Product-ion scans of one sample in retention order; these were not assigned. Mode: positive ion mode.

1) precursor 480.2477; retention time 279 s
59.0517: 238
69.0353: 927
87.0449: 342
101.0609: 586
119.0735: 277
155.0690: 1000
173.0789: 167
187.0945: 328
205.1086: 282
273.1308: 349
291.1278: 192
345.1531: 262
363.2073: 161
427.2787: 175
445.1979: 297
445.2490: 268
463.2106: 394
480.2444: 556

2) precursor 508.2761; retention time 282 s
46.0686: 589
69.0358: 255
131.0484: 175
155.0700: 477
171.1176: 201
173.0873: 202
191.1116: 353
256.1446: 245
259.1133: 493
291.1387: 523
342.1473: 189
345.1636: 475
377.1791: 198
473.2090: 1000
473.2437: 222
473.2674: 445
473.3159: 333
490.2472: 452

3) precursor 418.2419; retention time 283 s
46.0669: 735
46.0740: 113
185.1313: 453
350.2348: 935
355.2245: 941
401.1938: 1000

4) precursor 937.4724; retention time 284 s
131.0699: 733
252.1277: 224
261.1321: 628
317.1647: 252
373.1848: 523
382.1819: 207
391.2040: 419
485.2328: 311
503.2446: 423
595.2900: 460
642.3121: 418
724.8679: 634
725.3433: 190
772.3846: 196
781.3664: 329
901.3255: 283
902.4327: 778
919.9659: 1000

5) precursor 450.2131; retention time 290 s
151.1156: 25
153.0491: 25
162.0697: 52
281.0820: 1000
303.0947: 35
313.0984: 162
313.1210: 144
331.1249: 37
415.2311: 124

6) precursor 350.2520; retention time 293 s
46.0678: 568
84.9630: 103
91.0530: 320
99.0427: 1000
108.0538: 174
121.0614: 123
133.0656: 193
134.0674: 259
304.1258: 195
332.2142: 407

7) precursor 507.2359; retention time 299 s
151.0787: 69
171.0736: 74
181.1005: 151
182.0702: 57
197.0981: 178
205.0882: 91
215.1040: 83
229.0653: 149
229.1261: 330
229.1425: 192
261.1120: 1000
338.1123: 52
370.1215: 203
447.0894: 59
489.2392: 93
489.2682: 93
490.2598: 62
507.2392: 903

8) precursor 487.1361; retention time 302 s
137.0609: 76
231.0549: 33
231.0699: 33
261.0758: 35
295.2191: 56
299.0216: 37
321.0942: 39
339.1261: 53
348.1123: 40
349.1150: 155
351.1317: 41
384.1375: 106
385.1319: 198
397.1448: 847
441.1330: 1000
469.2678: 125
469.2993: 47
470.2581: 141

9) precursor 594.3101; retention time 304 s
46.0675: 80
145.0402: 66
155.0661: 91
187.0998: 25
305.0762: 64
355.0708: 155
356.0705: 138
576.3859: 131
594.3066: 1000

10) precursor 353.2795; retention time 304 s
46.0654: 66
83.0484: 89
135.0784: 227
211.1026: 426
273.1840: 807
290.2144: 998
291.1975: 1000

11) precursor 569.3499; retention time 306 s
86.0955: 281
121.0303: 1000

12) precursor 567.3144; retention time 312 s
287.0859: 441
369.1627: 1000
521.1982: 891
559.3477: 308

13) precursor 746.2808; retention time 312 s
131.0506: 287
147.0472: 607
161.0587: 409
163.0764: 274
177.0519: 1000
191.0728: 223
199.0731: 151
271.0930: 177
291.1039: 946
297.0695: 123
323.0870: 129
323.1207: 418
355.1114: 135
373.1284: 311
485.1606: 315
517.1918: 244
535.1923: 538
657.3188: 183

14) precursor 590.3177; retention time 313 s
46.0683: 36
86.0942: 147
110.0698: 386
178.1351: 211
223.1507: 472
223.1718: 157
227.1733: 397
251.1460: 543
251.1548: 418
251.2077: 334
295.2476: 272
346.2213: 294
364.2359: 553
505.3067: 237
562.4045: 1000
590.3203: 512

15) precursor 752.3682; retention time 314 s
69.0351: 300
191.0920: 1000

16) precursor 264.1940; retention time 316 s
72.9374: 1000
90.9466: 609
102.9455: 216
116.9649: 921
130.9782: 731

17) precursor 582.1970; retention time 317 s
80.0530: 42
201.0501: 22
209.0806: 30
269.0873: 26
369.2170: 40
385.1015: 119
385.1237: 62
403.1212: 63
415.1026: 96
427.1167: 1000
427.1420: 114
445.1343: 266
487.1304: 128
487.1507: 58
547.1454: 37
565.1588: 125

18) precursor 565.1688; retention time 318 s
189.0555: 89
269.0791: 43
293.0951: 89
325.0892: 70
384.1080: 76
385.1032: 76
385.1115: 154
427.1050: 1000
427.1230: 782
445.1315: 451
463.1475: 84
487.1294: 86

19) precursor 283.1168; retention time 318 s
89.0628: 115
91.0555: 358
93.0679: 117
119.0465: 1000
268.0342: 40

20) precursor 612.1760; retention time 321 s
73.0480: 89
149.0223: 442
193.0502: 541
211.0912: 76
237.0741: 602
269.0029: 86
283.0504: 175
334.2386: 500
341.0699: 193
355.0575: 196
355.0764: 172
357.0700: 345
357.0865: 49
385.0929: 511
429.1053: 162
577.1248: 1000
577.1443: 376
612.1698: 613

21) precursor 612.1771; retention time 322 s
149.0242: 138
193.0513: 400
221.0853: 109
237.0738: 278
334.2367: 134
341.0645: 119
355.0701: 252
356.0678: 127
356.0786: 133
357.0633: 283
357.0877: 127
385.0906: 348
402.9855: 135
429.1128: 241
577.1349: 1000
577.1777: 125
577.2721: 103
612.1811: 507

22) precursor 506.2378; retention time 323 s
46.0669: 36
111.0775: 56
159.1199: 67
161.0589: 67
195.0385: 462
295.2014: 137
323.0940: 1000
355.1259: 50
443.2908: 167
453.2632: 226
489.2778: 234
506.2323: 179

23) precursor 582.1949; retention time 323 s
189.0508: 24
195.0400: 33
311.0900: 49
385.1093: 67
427.1154: 1000
445.1319: 410
487.1417: 104
487.1560: 47
547.1630: 185

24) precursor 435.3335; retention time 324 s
292.1991: 37
302.1864: 112
376.2590: 1000
435.3351: 116

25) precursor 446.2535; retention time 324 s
60.0822: 646
69.0348: 48
77.0396: 101
93.0695: 56
105.0687: 1000
111.0454: 46
121.0644: 363
129.0507: 33
281.1007: 193
292.2046: 148
293.1856: 49
369.1749: 166
376.2632: 112
387.1855: 820
446.2578: 426

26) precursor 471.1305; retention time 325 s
80.0496: 110
84.9586: 23
94.9815: 35
98.9749: 176
124.9898: 402
152.9867: 53
185.0099: 206
201.0209: 39
207.0288: 31
215.0415: 55
219.0318: 86
233.0515: 28
245.0484: 128
263.0571: 68
305.0694: 74
351.0753: 128
425.1276: 636
471.1300: 1000

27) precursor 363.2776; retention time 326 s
106.0658: 15
118.0662: 83
146.0961: 75
162.1221: 49
170.0939: 137
171.0997: 75
173.1127: 25
176.1428: 102
186.1265: 521
261.0396: 46
363.2791: 1000

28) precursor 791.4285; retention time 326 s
105.0711: 271
106.0742: 74
121.0658: 100
122.0686: 29
147.0664: 35
267.1234: 113
268.1270: 61
281.1021: 37
370.1730: 29
387.1809: 544
388.1837: 1000
404.2082: 122
405.2104: 195

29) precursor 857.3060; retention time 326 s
389.1859: 24
425.1279: 223
471.1309: 1000
811.2887: 153

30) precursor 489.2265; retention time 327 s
69.0348: 28
79.0554: 27
83.0494: 28
103.0544: 22
105.0705: 1000
111.0437: 24
119.0491: 115
121.0654: 37
129.0560: 21
249.1122: 137
489.2300: 69

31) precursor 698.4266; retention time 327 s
105.0698: 34
135.1162: 32
159.1169: 24
163.1122: 30
193.1583: 26
196.1675: 24
210.1839: 37
240.1977: 26
241.2000: 46
249.2248: 40
276.2341: 58
277.2153: 742
292.2244: 34
294.2422: 1000
295.2253: 428
312.2531: 568
387.1798: 104
404.2057: 32

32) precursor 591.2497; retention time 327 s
69.0340: 181
105.0689: 111
115.0287: 156
136.0339: 42
136.0429: 127
139.0278: 43
158.0484: 1000
217.9928: 214
218.0795: 375
278.1078: 696
338.1383: 898
338.1471: 200
398.1612: 471
410.0268: 220

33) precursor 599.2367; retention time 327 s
105.0712: 446
144.0257: 159
166.0387: 209
185.0106: 168
213.0722: 52
226.0659: 335
245.0355: 91
257.0331: 178
264.0779: 67
286.0950: 807
305.0722: 102
346.1263: 702
377.0935: 162
393.0870: 71
406.1514: 1000
406.6562: 269
425.1360: 188
497.1522: 99

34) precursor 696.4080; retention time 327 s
105.0704: 29
109.1073: 30
185.0163: 26
239.1752: 30
257.1869: 61
275.1947: 127
292.2258: 1000
293.2113: 229
305.0665: 33
310.2381: 596
346.1225: 36
409.1459: 164
409.1750: 58
410.1563: 58
410.1813: 58

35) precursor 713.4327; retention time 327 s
98.9799: 27
121.0708: 45
274.2126: 45
275.2022: 113
292.2285: 1000
293.2083: 93
293.2244: 117
309.2028: 168
310.2394: 912
310.2621: 48
352.0920: 103
387.1789: 188
409.1693: 28

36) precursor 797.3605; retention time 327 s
103.0553: 22
105.0707: 162
121.0665: 122
129.0552: 34
147.0662: 54
267.1223: 93
376.2816: 25
377.2595: 39
387.1817: 259
404.2099: 45
409.1613: 613
410.1666: 1000
411.1663: 659
421.3128: 24
422.3311: 28

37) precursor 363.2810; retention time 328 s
107.0501: 49
144.0808: 57
146.0930: 211
170.0914: 73
171.1039: 167
176.1403: 253
186.1253: 1000
301.1493: 55
321.2380: 171
333.2271: 58

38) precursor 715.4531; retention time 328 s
103.0554: 55
105.0709: 208
121.0691: 130
129.0560: 98
241.2016: 42
259.2148: 52
267.1226: 158
276.2372: 36
277.2122: 226
292.2306: 74
293.2407: 37
294.2413: 1000
295.2282: 194
295.2432: 55
312.2570: 256
387.1849: 948
404.2112: 281
409.1664: 65

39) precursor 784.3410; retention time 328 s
158.0482: 88
218.0752: 33
334.2445: 61
387.1806: 58
397.1928: 44
397.2167: 30
398.1635: 111
398.2437: 1000
398.2844: 30
738.3876: 181

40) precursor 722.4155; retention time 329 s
105.0707: 24
334.2474: 22
335.2383: 35
336.2464: 320
387.1746: 39
387.1925: 31
404.2041: 31
409.1635: 1000
410.1622: 135
722.4105: 48

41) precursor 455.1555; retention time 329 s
69.0462: 93
80.0504: 151
105.0720: 322
109.0168: 117
113.0121: 72
125.0119: 50
139.0288: 53
153.0073: 167
215.0381: 757
251.0928: 36
259.0782: 109
293.1910: 116
335.1006: 760
376.2661: 1000
455.1506: 574

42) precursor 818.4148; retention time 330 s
105.0710: 154
121.0647: 36
136.0752: 28
267.1216: 78
267.1317: 29
369.1805: 34
387.1729: 169
387.1877: 378
388.1849: 47
432.2390: 1000
488.1260: 26

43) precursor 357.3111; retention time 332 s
46.0680: 641
81.0736: 189
91.0494: 50
93.0720: 101
105.0726: 108
107.0881: 54
149.0997: 64
149.1316: 128
161.1298: 67
165.1292: 202
193.1595: 146
231.2116: 80
276.2283: 131
277.2193: 1000
294.2431: 585
312.2612: 278

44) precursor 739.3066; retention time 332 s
266.9890: 188
353.2627: 24
409.1674: 206
567.2073: 121
739.3163: 1000

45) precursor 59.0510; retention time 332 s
41.0419: 150
42.0146: 140
43.0215: 1000
44.0326: 47
53.0036: 30
59.0518: 132

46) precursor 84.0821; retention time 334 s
41.0430: 272
42.0373: 1000
43.0567: 269
57.9380: 45

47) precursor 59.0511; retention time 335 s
41.0432: 78
42.0123: 50
42.0168: 36
43.0208: 1000
59.0507: 42

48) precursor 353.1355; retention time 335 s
94.0727: 43
95.0913: 216
137.0934: 208
353.1325: 1000

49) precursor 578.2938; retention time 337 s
57.0715: 40
86.0975: 49
177.0539: 140
215.0735: 39
233.0795: 1000
321.1225: 188
325.1086: 95
374.1268: 203
441.1926: 276
479.1647: 230
550.1812: 123

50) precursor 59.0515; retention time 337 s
41.0416: 40
42.0128: 140
43.0204: 1000
44.0281: 47
53.0039: 98
59.0498: 26

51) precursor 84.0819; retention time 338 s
41.0410: 221
42.0368: 1000
43.0575: 123
57.9343: 37
68.0489: 40

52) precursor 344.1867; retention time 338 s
81.0690: 286
89.0562: 50
91.0553: 101
93.0712: 153
98.9847: 1000
133.0814: 245
174.9888: 140
327.0797: 383

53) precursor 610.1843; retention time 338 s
73.0488: 74
147.0684: 106
147.0809: 53
221.0828: 308
266.9975: 515
281.0525: 347
281.0786: 110
326.9615: 39
355.0726: 1000
400.9904: 44

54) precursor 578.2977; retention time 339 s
85.0678: 104
137.0587: 132
161.0602: 321
189.0949: 116
233.0780: 407
233.0988: 129
277.0872: 94
289.0888: 382
307.0972: 788
325.1139: 152
327.1229: 305
339.1241: 854
347.1658: 209
357.1369: 319
409.1613: 398
441.1856: 1000
532.1524: 583
543.2849: 131

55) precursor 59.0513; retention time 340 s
41.0394: 86
42.0139: 107
42.8947: 65
43.0203: 1000
44.0262: 25
53.0023: 44

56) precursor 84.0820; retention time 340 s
41.0415: 190
42.0375: 1000
43.0572: 110
43.0621: 39
57.9372: 25

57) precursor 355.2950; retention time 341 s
46.0711: 201
73.0463: 144
91.0545: 262
95.0863: 41
267.0022: 1000
292.2222: 180
292.2374: 325
293.2101: 72

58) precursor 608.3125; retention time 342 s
133.0643: 54
135.1186: 164
151.0405: 492
177.0586: 188
203.0656: 738
229.1181: 71
254.2167: 300
295.0889: 162
295.2490: 162
330.1707: 513
355.1066: 665
355.1164: 266
373.1304: 1000
457.1890: 553
457.1997: 201
537.2957: 327
555.3569: 111
562.1161: 446

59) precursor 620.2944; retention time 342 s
69.0353: 759
155.0700: 1000
167.0733: 48
179.0630: 100
241.1055: 638
291.1014: 127
307.1062: 196
308.0921: 66
327.1396: 203
345.1533: 139
350.1993: 140
507.2870: 421
517.2156: 382
567.3624: 356
603.2769: 459
603.2985: 275

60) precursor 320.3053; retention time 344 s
70.0661: 65
88.0769: 91
89.0816: 37
102.0949: 72
103.0927: 26
256.2629: 155
257.2686: 124
258.2688: 672
274.2766: 64
302.3056: 22
320.3076: 1000

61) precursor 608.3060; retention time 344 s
151.0352: 301
151.0462: 82
177.0520: 148
203.0752: 238
221.0878: 132
231.0580: 254
274.2708: 572
323.0847: 681
330.1650: 182
335.1346: 367
341.0971: 123
355.1161: 566
373.1141: 215
373.1310: 516
439.1788: 327
457.1788: 1000
559.2260: 211
608.2995: 165

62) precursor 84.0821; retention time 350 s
41.0414: 214
42.0371: 1000
43.0563: 138
53.0046: 44
57.9370: 51
68.0524: 33

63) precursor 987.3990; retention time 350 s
471.1537: 18
471.1813: 36
539.2027: 10
643.2397: 21
987.4062: 1000

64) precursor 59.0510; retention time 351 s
41.0436: 126
42.0126: 98
42.0429: 30
43.0215: 1000
44.0280: 20
54.0142: 33
59.0514: 173

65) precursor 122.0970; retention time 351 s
41.0423: 31
44.0598: 24
44.0702: 22
51.0230: 41
53.0432: 42
65.0370: 39
77.0393: 331
78.0336: 22
79.0549: 292
80.0493: 29
81.0711: 29
92.0513: 114
93.0547: 31
105.0669: 17
106.0654: 413
107.0745: 298
120.0789: 139
122.0979: 1000

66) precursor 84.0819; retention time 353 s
41.0412: 221
42.0368: 1000
43.0562: 143
53.0045: 32
57.9388: 42
67.9902: 27

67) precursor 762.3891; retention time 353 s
111.0441: 73
145.0649: 67
155.0688: 35
173.0791: 163
230.2462: 63
279.2335: 162
335.3094: 76
345.1494: 77
373.1900: 281
373.2177: 27
545.2429: 130
745.3350: 302
745.3663: 1000
762.3860: 780

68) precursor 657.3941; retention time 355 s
195.1163: 69
280.1689: 104
280.1978: 41
308.1975: 305
379.2334: 542
393.2501: 25
492.3162: 247
594.3600: 121
621.3502: 31
639.3502: 31
639.3917: 1000

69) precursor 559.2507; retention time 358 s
137.0584: 218
151.0378: 556
187.2239: 155
231.0647: 313
249.0844: 199
290.2671: 927
295.0770: 206
327.1199: 433
327.1332: 289
355.1187: 1000
373.1281: 103
457.1853: 199
471.1513: 202
499.1432: 89
513.0972: 120
513.3307: 120
541.4542: 124
559.2472: 519

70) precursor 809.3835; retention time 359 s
242.2463: 58
290.2728: 166
395.1844: 478
395.2172: 33
437.1914: 1000

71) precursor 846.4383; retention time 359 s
119.0858: 250
135.0804: 63
281.1381: 89
415.2102: 1000
432.2368: 260

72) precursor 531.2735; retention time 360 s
80.0506: 28
83.0496: 20
91.0551: 34
111.0428: 21
117.0691: 21
119.0853: 1000
133.0646: 154
135.0807: 25
235.1462: 28
263.1283: 90
397.1937: 40
411.1758: 56
531.2719: 170

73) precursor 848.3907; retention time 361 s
119.0854: 417
120.0886: 155
135.0801: 100
136.0838: 38
281.1377: 90
282.1413: 66
283.1443: 26
295.1195: 20
300.1105: 21
367.1467: 23
415.2102: 681
416.2141: 1000
417.2171: 626
432.2362: 158
433.2408: 254
434.1842: 52
434.2418: 177

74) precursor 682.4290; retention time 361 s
119.0837: 508
123.1170: 129
135.0752: 45
251.1895: 1000
268.2196: 397
268.2296: 302
292.2185: 100
310.2350: 103
332.2171: 71
415.2106: 277
435.2221: 122
437.1936: 487
453.1581: 83
453.1867: 124

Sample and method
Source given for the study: unidentified soil organisms
Mass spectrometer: TripleTOF 5600
Method: positive mode, TripleTOF 5600
Material: soil
Project: Nitrogen deposition soil samples
